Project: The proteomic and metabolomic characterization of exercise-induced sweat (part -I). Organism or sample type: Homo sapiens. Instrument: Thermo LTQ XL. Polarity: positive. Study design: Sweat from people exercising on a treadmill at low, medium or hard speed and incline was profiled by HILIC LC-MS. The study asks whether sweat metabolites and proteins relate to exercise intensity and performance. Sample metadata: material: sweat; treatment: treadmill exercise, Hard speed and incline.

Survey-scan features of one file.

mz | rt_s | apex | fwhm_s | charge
106.039 | 284 | 1.9e5 | 4 | -
88.076 | 286 | 1.6e5 | 3 | -
64.025 | 286 | 1.6e5 | 2 | -
64.011 | 286 | 4.3e5 | 2 | -
363.929 | 286 | 2.2e5 | 3 | -
64.010 | 288 | 4.0e5 | 1 | -
64.011 | 288 | 4.7e5 | 1 | -
64.023 | 290 | 2.5e5 | 3 | -
363.929 | 290 | 1.5e5 | 2 | -
64.021 | 291 | 3.4e5 | 2 | -
122.084 | 292 | 1.3e5 | 3 | -
64.023 | 293 | 2.1e5 | 4 | -
186.874 | 296 | 1.6e5 | 1 | -
498.899 | 297 | 1.2e5 | 2 | -
64.011 | 299 | 3.6e5 | 3 | -
116.070 | 299 | 1.4e5 | 9 | -
81.988 | 301 | 2.1e5 | 8 | -
64.012 | 301 | 3.3e5 | 3 | -
124.099 | 302 | 1.2e5 | 2 | -
430.912 | 303 | 1.8e5 | 2 | -
186.877 | 303 | 1.6e5 | 4 | -
116.070 | 305 | 1.5e5 | 1 | -
186.857 | 309 | 1.2e5 | 1 | -
186.893 | 309 | 1.3e5 | 2 | -
186.868 | 312 | 1.3e5 | 2 | -
116.070 | 313 | 1.3e5 | 7 | -
120.065 | 314 | 1.7e5 | 14 | -
164.029 | 315 | 1.2e5 | 5 | -
186.876 | 316 | 1.5e5 | 4 | -
74.060 | 316 | 1.3e5 | 13 | -
124.086 | 316 | 1.2e5 | 4 | -
186.874 | 318 | 1.7e5 | 1 | -
74.060 | 318 | 1.4e5 | 2 | -
186.884 | 321 | 1.3e5 | 1 | -
74.060 | 321 | 1.4e5 | 7 | -
186.881 | 323 | 1.4e5 | 1 | -
81.988 | 323 | 1.2e5 | 3 | -
186.878 | 325 | 1.4e5 | 3 | -
162.112 | 327 | 3.7e5 | 4 | -
134.019 | 328 | 1.5e5 | 3 | -
81.988 | 329 | 1.3e5 | 10 | -
90.055 | 329 | 2.4e6 | 4 | -
94.062 | 329 | 8.6e5 | 4 | -
112.087 | 330 | 1.3e5 | 4 | -
186.860 | 331 | 1.3e5 | 1 | -
116.070 | 336 | 1.5e5 | 14 | -
90.976 | 339 | 2.0e5 | 2 | -
90.976 | 342 | 1.6e5 | 3 | -
186.880 | 343 | 1.2e5 | 1 | -
74.060 | 344 | 1.5e5 | 26 | -
150.013 | 346 | 3.4e5 | 4 | -
132.077 | 346 | 3.2e5 | 2 | -
186.875 | 346 | 1.8e5 | 3 | -
106.050 | 347 | 8.6e5 | 4 | -
116.070 | 347 | 1.3e5 | 3 | -
139.119 | 347 | 1.5e5 | 7 | -
133.061 | 347 | 3.8e5 | 3 | -
116.070 | 353 | 1.6e5 | 2 | -
139.119 | 353 | 1.6e5 | 7 | -
247.140 | 353 | 3.6e5 | 2 | -
75.099 | 353 | 1.2e5 | 8 | -
186.867 | 354 | 1.4e5 | 1 | -
90.091 | 356 | 1.3e5 | 2 | -
76.039 | 356 | 6.3e5 | 3 | -
81.988 | 356 | 1.7e5 | 4 | -
118.086 | 357 | 1.5e5 | 7 | -
158.964 | 357 | 1.2e5 | 1 | -
124.086 | 358 | 1.3e5 | 4 | -
226.951 | 359 | 1.3e5 | 7 | -
186.885 | 359 | 1.5e5 | 1 | -
116.070 | 361 | 1.4e5 | 9 | -
118.086 | 362 | 1.4e5 | 7 | -
186.857 | 363 | 1.2e5 | 1 | -
139.119 | 363 | 1.3e5 | 6 | -
124.087 | 363 | 1.3e5 | 4 | -
75.100 | 363 | 1.5e5 | 9 | -
90.091 | 364 | 1.2e5 | 2 | -
267.108 | 365 | 1.6e5 | 2 | -
116.070 | 365 | 1.3e5 | 10 | -
186.863 | 366 | 1.9e5 | 1 | -
139.119 | 368 | 1.4e5 | 4 | -
90.091 | 368 | 1.4e5 | 4 | -
118.086 | 368 | 1.3e5 | 2 | -
75.100 | 370 | 1.7e5 | 14 | -
186.873 | 370 | 1.6e5 | 2 | -
124.087 | 372 | 1.4e5 | 8 | -
90.091 | 374 | 1.3e5 | 4 | -
195.122 | 375 | 1.5e5 | 6 | -
176.103 | 379 | 9.9e6 | 2 | 1
159.076 | 379 | 1.7e6 | 2 | -
186.873 | 379 | 2.0e5 | 1 | -
198.085 | 379 | 6.2e5 | 3 | -
139.119 | 380 | 1.4e5 | 10 | -
90.091 | 381 | 1.4e5 | 2 | -
116.070 | 382 | 1.3e5 | 7 | -
90.055 | 383 | 1.3e5 | 6 | -
72.081 | 383 | 1.5e5 | 4 | -
124.087 | 384 | 1.4e5 | 5 | -
87.091 | 385 | 2.1e5 | 10 | -
116.070 | 386 | 1.5e5 | 5 | -
130.050 | 386 | 1.7e5 | 1 | -
136.064 | 387 | 1.7e5 | 2 | -
154.074 | 387 | 3.0e6 | 2 | -
90.055 | 387 | 1.4e5 | 7 | -
148.060 | 387 | 2.3e6 | 2 | 1
110.071 | 391 | 2.6e5 | 3 | -
156.077 | 392 | 5.9e6 | 4 | 1
165.088 | 392 | 2.8e6 | 4 | -
164.084 | 392 | 1.6e5 | 2 | -
116.070 | 394 | 1.4e5 | 7 | -
124.087 | 394 | 1.2e5 | 4 | -
195.123 | 394 | 1.6e5 | 3 | -
90.055 | 394 | 1.5e5 | 7 | -
139.055 | 396 | 3.8e5 | 2 | -
134.045 | 396 | 2.3e5 | 2 | -
249.107 | 401 | 1.9e5 | 2 | -
186.871 | 401 | 1.9e5 | 2 | -
75.100 | 402 | 1.6e5 | 11 | -
90.055 | 403 | 1.8e5 | 4 | -
118.086 | 404 | 3.0e5 | 6 | -
124.087 | 404 | 1.3e5 | 2 | -
75.100 | 405 | 1.6e5 | 3 | -
90.091 | 406 | 1.3e5 | 4 | -
124.087 | 407 | 1.4e5 | 6 | -
72.080 | 407 | 1.4e5 | 2 | -
205.082 | 408 | 2.8e5 | 2 | -
90.091 | 409 | 1.8e5 | 2 | -
139.119 | 409 | 1.4e5 | 2 | -
235.093 | 410 | 1.9e5 | 2 | -
139.119 | 411 | 1.3e5 | 6 | -
75.100 | 411 | 1.6e5 | 8 | -
90.055 | 412 | 1.2e5 | 4 | -
186.872 | 415 | 1.6e5 | 1 | -
195.122 | 419 | 1.7e5 | 7 | -
139.119 | 420 | 1.5e5 | 3 | -
75.100 | 421 | 1.8e5 | 16 | -
119.117 | 421 | 2.5e5 | 3 | -
139.118 | 423 | 1.4e5 | 2 | -
186.876 | 423 | 1.8e5 | 2 | -
124.087 | 423 | 1.7e5 | 11 | -
72.081 | 423 | 1.3e5 | 5 | -
116.070 | 423 | 1.7e5 | 5 | -
195.122 | 424 | 1.9e5 | 9 | -
90.055 | 427 | 1.5e5 | 3 | -
116.071 | 427 | 1.4e5 | 3 | -
90.091 | 429 | 1.3e5 | 3 | -
186.873 | 430 | 1.6e5 | 1 | -
90.055 | 430 | 1.4e5 | 2 | -
124.087 | 431 | 1.4e5 | 6 | -
90.055 | 431 | 1.5e5 | 2 | -
175.119 | 433 | 3.9e6 | 2 | 1
369.245 | 433 | 1.5e5 | 1 | -
184.122 | 433 | 2.2e5 | 2 | -
185.127 | 433 | 6.6e6 | 2 | -
249.045 | 433 | 1.1e6 | 3 | -
359.239 | 433 | 1.9e5 | 2 | -
116.070 | 433 | 1.5e5 | 2 | -
186.875 | 434 | 1.8e5 | 1 | -
72.080 | 434 | 1.2e5 | 2 | -
116.070 | 435 | 1.3e5 | 2 | -
195.122 | 435 | 2.0e5 | 11 | -
90.055 | 436 | 1.4e5 | 3 | -
186.879 | 437 | 1.7e5 | 2 | -
87.091 | 437 | 1.9e5 | 10 | -
75.100 | 438 | 1.5e5 | 7 | -
124.086 | 438 | 1.4e5 | 6 | -
83.060 | 439 | 1.3e5 | 2 | -
185.127 | 441 | 4.2e5 | 3 | -
175.118 | 441 | 2.1e5 | 4 | -
130.086 | 442 | 3.1e5 | 2 | -
137.103 | 442 | 5.8e5 | 2 | -
90.092 | 442 | 1.8e5 | 7 | -
155.127 | 442 | 6.8e6 | 2 | -
147.113 | 442 | 2.6e6 | 2 | 1
154.124 | 442 | 1.9e5 | 2 | -
90.055 | 442 | 1.2e5 | 4 | -
90.055 | 445 | 1.5e5 | 5 | -
87.091 | 445 | 1.9e5 | 5 | -
285.119 | 446 | 3.8e5 | 3 | -
70.065 | 446 | 1.2e5 | 4 | -
133.097 | 446 | 3.3e6 | 2 | 1
156.077 | 446 | 2.2e5 | 3 | -
186.881 | 446 | 1.5e5 | 3 | -
115.086 | 446 | 5.3e5 | 3 | -
116.070 | 446 | 5.1e5 | 3 | -
124.087 | 447 | 1.8e5 | 2 | -
186.871 | 449 | 2.0e5 | 4 | -
90.055 | 456 | 2.0e5 | 8 | -
90.091 | 456 | 1.6e5 | 3 | -
186.873 | 456 | 2.0e5 | 2 | -
186.876 | 457 | 2.0e5 | 2 | -
116.070 | 458 | 1.6e5 | 4 | -
115.086 | 459 | 1.3e5 | 3 | -
139.118 | 459 | 1.3e5 | 1 | -
186.878 | 461 | 1.9e5 | 1 | -
75.100 | 462 | 2.0e5 | 45 | -
116.070 | 463 | 1.3e5 | 2 | -
90.054 | 465 | 1.5e5 | 5 | -
124.087 | 467 | 1.5e5 | 6 | -
116.070 | 467 | 1.6e5 | 5 | -
195.122 | 469 | 1.9e5 | 13 | -
139.119 | 471 | 1.2e5 | 2 | -
72.081 | 471 | 1.4e5 | 2 | -
132.102 | 472 | 5.2e5 | 54 | -
116.070 | 472 | 1.5e5 | 5 | -
90.055 | 473 | 1.4e5 | 7 | -
186.872 | 473 | 1.9e5 | 1 | -
186.848 | 473 | 1.3e5 | 1 | -
87.092 | 476 | 2.2e5 | 8 | -
124.087 | 478 | 1.6e5 | 4 | -
90.092 | 478 | 1.6e5 | 3 | -
186.872 | 481 | 1.7e5 | 1 | -
90.055 | 481 | 2.0e5 | 6 | -
90.091 | 481 | 1.6e5 | 1 | -
87.091 | 485 | 2.7e5 | 6 | -
124.087 | 485 | 1.6e5 | 2 | -
72.081 | 485 | 1.4e5 | 2 | -
116.070 | 486 | 1.8e5 | 3 | -
186.872 | 487 | 2.2e5 | 1 | -
90.054 | 487 | 1.7e5 | 3 | -
186.886 | 489 | 1.7e5 | 1 | -
72.080 | 489 | 1.7e5 | 3 | -
124.086 | 490 | 1.6e5 | 2 | -
90.055 | 490 | 1.9e5 | 6 | -
90.091 | 490 | 1.5e5 | 6 | -
116.070 | 491 | 1.4e5 | 2 | -
186.868 | 492 | 1.7e5 | 1 | -
124.087 | 494 | 1.2e5 | 3 | -
73.076 | 496 | 1.2e5 | 1 | -
75.100 | 498 | 1.8e5 | 13 | -
153.033 | 498 | 1.2e5 | 2 | -
151.035 | 498 | 7.5e5 | 8 | -
90.055 | 502 | 1.6e5 | 11 | -
186.886 | 502 | 1.7e5 | 2 | -
124.087 | 504 | 1.6e5 | 6 | -
75.100 | 505 | 2.0e5 | 6 | -
87.091 | 508 | 1.9e5 | 19 | -
186.895 | 508 | 1.4e5 | 2 | -
90.091 | 509 | 1.7e5 | 2 | -
73.076 | 509 | 1.4e5 | 2 | -
195.122 | 510 | 2.6e5 | 30 | -
75.099 | 511 | 1.6e5 | 2 | -
90.055 | 512 | 1.7e5 | 13 | -
124.086 | 513 | 1.4e5 | 2 | -
116.070 | 518 | 1.2e5 | 2 | -
186.880 | 521 | 2.1e5 | 2 | -
75.100 | 522 | 2.0e5 | 20 | -
124.086 | 524 | 1.6e5 | 5 | -
90.977 | 525 | 1.7e5 | 1 | -
90.055 | 529 | 1.7e5 | 6 | -
90.091 | 530 | 1.9e5 | 2 | -
87.091 | 531 | 1.9e5 | 14 | -
90.055 | 532 | 2.0e5 | 3 | -
74.096 | 537 | 3.7e6 | 294 | -
116.070 | 537 | 1.9e5 | 2 | -
186.875 | 537 | 1.9e5 | 4 | -
87.091 | 537 | 2.2e5 | 4 | -
124.086 | 538 | 1.4e5 | 2 | -
186.869 | 538 | 2.1e5 | 2 | -
90.091 | 541 | 1.3e5 | 2 | -
87.091 | 542 | 1.9e5 | 11 | -
75.100 | 543 | 1.5e5 | 2 | -
186.873 | 546 | 2.1e5 | 1 | -
90.055 | 549 | 2.0e5 | 8 | -
87.092 | 552 | 2.4e5 | 3 | -
186.887 | 554 | 1.8e5 | 2 | -
75.100 | 554 | 1.4e5 | 5 | -
73.076 | 556 | 1.4e5 | 2 | -
90.055 | 558 | 1.5e5 | 2 | -
186.871 | 561 | 2.0e5 | 4 | -
90.055 | 562 | 1.4e5 | 2 | -
75.100 | 563 | 1.8e5 | 4 | -
90.055 | 565 | 1.7e5 | 2 | -
186.867 | 568 | 1.9e5 | 1 | -
195.122 | 569 | 2.4e5 | 32 | -
75.100 | 571 | 1.8e5 | 2 | -
87.091 | 573 | 2.2e5 | 11 | -
116.070 | 573 | 1.2e5 | 2 | -
75.100 | 574 | 1.4e5 | 6 | -
86.096 | 578 | 1.4e5 | 1 | -
90.055 | 578 | 2.2e5 | 6 | -
90.092 | 580 | 1.7e5 | 2 | -
100.112 | 581 | 7.9e5 | 165 | -
195.122 | 581 | 2.0e5 | 5 | -
73.076 | 581 | 1.2e5 | 1 | -
116.070 | 582 | 1.7e5 | 2 | -
186.879 | 583 | 2.2e5 | 2 | -
75.100 | 585 | 1.6e5 | 1 | -
195.122 | 587 | 2.2e5 | 14 | -
88.075 | 588 | 5.0e5 | 169 | -
90.055 | 588 | 2.1e5 | 3 | -
75.100 | 588 | 1.6e5 | 1 | -
124.087 | 589 | 1.6e5 | 1 | -
87.091 | 590 | 2.5e5 | 17 | -
73.076 | 590 | 1.4e5 | 3 | -
74.060 | 592 | 2.5e5 | 8 | -
75.100 | 592 | 1.5e5 | 2 | -
87.092 | 594 | 1.9e5 | 18 | -
186.871 | 599 | 2.0e5 | 2 | -
195.123 | 602 | 2.2e5 | 10 | -
86.096 | 602 | 1.3e5 | 2 | -
75.100 | 605 | 1.9e5 | 9 | -
74.060 | 606 | 2.5e5 | 8 | -
75.100 | 609 | 1.7e5 | 1 | -
195.121 | 612 | 2.0e5 | 2 | -
75.100 | 612 | 1.6e5 | 5 | -
186.885 | 612 | 2.0e5 | 2 | -
186.868 | 612 | 2.1e5 | 1 | -
87.091 | 617 | 1.8e5 | 2 | -
186.873 | 620 | 2.2e5 | 2 | -
87.091 | 623 | 1.5e5 | 3 | -
75.100 | 623 | 1.7e5 | 3 | -
186.884 | 624 | 2.2e5 | 1 | -
116.070 | 625 | 1.2e5 | 3 | -
75.100 | 627 | 1.3e5 | 2 | -
87.092 | 628 | 1.6e5 | 1 | -
74.060 | 629 | 2.6e5 | 6 | -
195.122 | 631 | 1.9e5 | 3 | -
186.872 | 632 | 2.1e5 | 2 | -
74.060 | 634 | 1.6e5 | 4 | -
87.092 | 634 | 1.5e5 | 2 | -
195.123 | 636 | 1.3e5 | 3 | -
186.868 | 636 | 2.0e5 | 1 | -
87.092 | 636 | 1.2e5 | 1 | -
118.086 | 638 | 3.0e5 | 19 | -
186.887 | 639 | 2.0e5 | 2 | -
186.862 | 639 | 2.2e5 | 1 | -
167.013 | 640 | 1.5e5 | 2 | -
74.060 | 643 | 1.8e5 | 4 | -
125.986 | 643 | 2.5e6 | 12 | -
171.992 | 643 | 3.7e5 | 4 | -
168.016 | 643 | 3.6e5 | 7 | -
213.018 | 644 | 3.6e5 | 9 | -
167.013 | 644 | 6.4e6 | 13 | -
255.944 | 644 | 4.0e5 | 5 | -
102.034 | 644 | 1.6e5 | 2 | -
84.960 | 646 | 1.6e5 | 3 | -
102.034 | 646 | 1.4e5 | 1 | -
90.526 | 647 | 1.8e5 | 2 | -
84.960 | 648 | 2.1e5 | 3 | -
83.060 | 651 | 1.6e5 | 2 | -
74.060 | 651 | 1.9e5 | 6 | -
186.888 | 653 | 2.2e5 | 2 | -
255.944 | 654 | 2.2e5 | 2 | -
84.959 | 654 | 1.4e5 | 2 | -
74.060 | 654 | 1.9e5 | 3 | -
74.060 | 659 | 1.2e5 | 2 | -
186.871 | 663 | 2.1e5 | 3 | -
132.101 | 669 | 4.1e5 | 1 | -
186.875 | 684 | 2.0e5 | 3 | -
74.060 | 686 | 1.8e5 | 1 | -
186.905 | 686 | 1.5e5 | 1 | -
186.870 | 688 | 2.2e5 | 2 | -
186.874 | 692 | 2.3e5 | 1 | -
125.986 | 693 | 1.8e5 | 2 | -
132.102 | 697 | 2.3e5 | 4 | -
74.060 | 699 | 1.2e5 | 1 | -
186.867 | 701 | 2.1e5 | 1 | -
83.060 | 702 | 1.6e5 | 2 | -
139.119 | 706 | 1.9e5 | 2 | -
186.866 | 707 | 1.9e5 | 2 | -
83.060 | 708 | 1.5e5 | 1 | -
60.057 | 709 | 5.0e5 | 69 | -
94.062 | 711 | 1.6e5 | 1 | -
139.119 | 712 | 3.0e5 | 7 | -
132.102 | 712 | 7.1e5 | 3 | -
118.086 | 712 | 5.0e5 | 4 | -
74.060 | 712 | 2.2e5 | 1 | -
76.039 | 713 | 2.0e5 | 3 | -
90.055 | 714 | 1.0e6 | 7 | -
116.070 | 714 | 4.6e5 | 2 | -
74.060 | 714 | 2.0e5 | 2 | -
186.868 | 716 | 2.2e5 | 1 | -
76.039 | 717 | 1.9e5 | 2 | -
139.118 | 717 | 2.2e5 | 3 | -
73.076 | 717 | 1.7e5 | 2 | -
76.039 | 720 | 1.5e5 | 1 | -
76.039 | 722 | 2.0e5 | 2 | -
116.070 | 724 | 2.3e5 | 2 | -
87.092 | 726 | 1.5e5 | 2 | -
116.070 | 730 | 1.8e5 | 3 | -
87.092 | 736 | 1.5e5 | 1 | -
87.091 | 738 | 1.6e5 | 1 | -
186.863 | 740 | 2.1e5 | 2 | -
195.123 | 740 | 1.6e5 | 2 | -
186.875 | 741 | 2.0e5 | 1 | -
87.092 | 747 | 1.6e5 | 4 | -
75.099 | 747 | 1.6e5 | 2 | -
116.070 | 747 | 2.2e5 | 11 | -
195.122 | 749 | 3.0e5 | 1 | -
186.869 | 750 | 2.4e5 | 3 | -
118.086 | 751 | 1.6e5 | 4 | -
186.866 | 754 | 1.9e5 | 2 | -
116.070 | 755 | 1.8e5 | 4 | -
75.099 | 755 | 1.4e5 | 1 | -
186.874 | 757 | 1.9e5 | 1 | -
73.076 | 758 | 1.2e5 | 2 | -
116.071 | 758 | 1.4e5 | 2 | -
118.086 | 759 | 1.7e5 | 5 | -
87.091 | 759 | 1.8e5 | 9 | -
